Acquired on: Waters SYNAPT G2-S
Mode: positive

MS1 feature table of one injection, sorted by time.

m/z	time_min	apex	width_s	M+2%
538.3173	4.49	1.2e3	7	-
71.9288	4.49	1.6e2	53	-
228.1943	4.52	1.2e3	10	-
268.9079	4.52	2.7e2	30	-
181.9846	4.52	1.8e2	24	-
1001.1433	4.55	9.1e2	6	-
435.1604	4.55	5.5e2	15	-
136.9302	4.55	5.0e2	9	-
156.0405	4.55	4.0e2	24	-
357.1842	4.55	3.3e2	12	-
151.9220	4.55	2.3e2	37	-
439.1917	4.55	2.1e2	17	-
94.9650	4.55	1.8e2	15	-
455.2176	4.55	1.5e2	26	-
110.9597	4.55	1.4e2	23	-
215.1236	4.59	7.7e2	22	-
507.2118	4.59	4.5e2	10	-
535.7596	4.59	4.3e2	8	-
141.9830	4.59	3.4e2	12	-
208.9423	4.59	3.3e2	36	-
353.1560	4.59	2.5e2	19	-
223.9053	4.59	2.3e2	14	-
536.2529	4.59	2.0e2	15	-
491.2412	4.62	9.6e2	12	-
287.1435	4.62	3.2e2	15	-
199.0922	4.65	1.0e3	14	-
118.0860	4.65	3.4e2	43	-
492.6797	4.65	2.4e2	17	-
99.9685	4.65	1.4e2	22	-
104.0083	4.69	4.1e2	17	-
559.1510	4.72	6.6e2	8	-
335.1339	4.72	6.2e2	8	-
117.9340	4.72	6.0e2	57	-
191.9389	4.72	5.6e2	17	-
167.9154	4.72	4.4e2	65	-
236.9369	4.72	3.3e2	65	-
609.7917	4.75	1.2e3	12	-
291.1087	4.75	7.7e2	9	-
100.9561	4.75	3.8e2	25	-
409.1580	4.79	1.1e3	11	-
503.1851	4.79	1.1e3	6	-
97.9679	4.79	6.0e2	21	-
115.9631	4.79	5.1e2	18	-
191.9318	4.79	2.5e2	16	-
1116.9886	4.84	8.5e2	10	-
433.2551	4.84	3.6e2	7	-
439.2260	4.84	3.4e2	21	-
492.1961	4.84	3.1e2	16	-
478.2071	4.88	5.6e2	14	-
213.1623	4.88	4.1e2	17	-
133.1004	4.88	3.4e2	16	-
321.0928	4.92	6.9e2	12	-
154.9652	4.92	4.2e2	18	-
145.0481	4.95	9.3e2	16	-
308.0720	4.95	9.0e2	11	-
97.0276	4.95	8.3e2	15	-
241.0677	4.95	6.9e2	9	-
248.0526	4.95	6.4e2	9	-
464.7120	4.95	4.8e2	13	-
159.1161	4.95	4.6e2	14	-
520.2575	4.99	1.2e3	13	-
585.7345	4.99	1.1e3	11	-
555.2261	4.99	8.0e2	15	-
85.0274	4.99	7.6e2	9	-
329.0782	4.99	7.3e2	9	-
364.1592	4.99	6.8e2	7	-
570.7425	4.99	6.2e2	9	-
912.4604	4.99	5.9e2	21	-
381.0278	4.99	5.7e2	9	-
147.1162	4.99	5.6e2	16	-
204.0844	4.99	4.8e2	13	-
359.4996	5.03	1.2e3	11	-
431.3124	5.03	1.1e3	6	-
559.2486	5.10	3.5e2	24	-
545.2324	5.13	8.6e2	21	-
177.1266	5.17	1.1e3	10	-
191.9384	5.17	4.0e2	45	-
207.0639	5.26	9.7e2	18	-
147.0434	5.26	3.3e2	12	-
175.0370	5.26	2.7e2	17	-
201.9564	5.26	2.6e2	15	-
271.1494	5.36	3.3e2	31	-
102.0123	5.42	3.0e2	48	-
99.9345	5.42	2.6e2	14	-
231.0158	5.45	1.1e3	12	-
137.9630	5.49	3.8e2	45	-
185.1139	5.49	2.6e2	22	-
84.9590	5.55	1.3e3	141	-
71.9398	5.55	7.5e2	41	-
539.2787	5.58	7.0e2	11	-
72.9367	5.58	6.7e2	42	-
218.9264	5.58	6.6e2	64	-
208.9425	5.58	4.8e2	49	-
182.9602	5.63	3.8e2	38	-
240.8853	5.66	3.9e2	33	-
149.9054	5.69	3.0e2	12	-
262.8645	5.69	2.7e2	11	-
413.2648	5.69	2.4e2	22	-
575.2280	5.72	7.8e2	10	-
167.9161	5.72	5.1e2	41	-
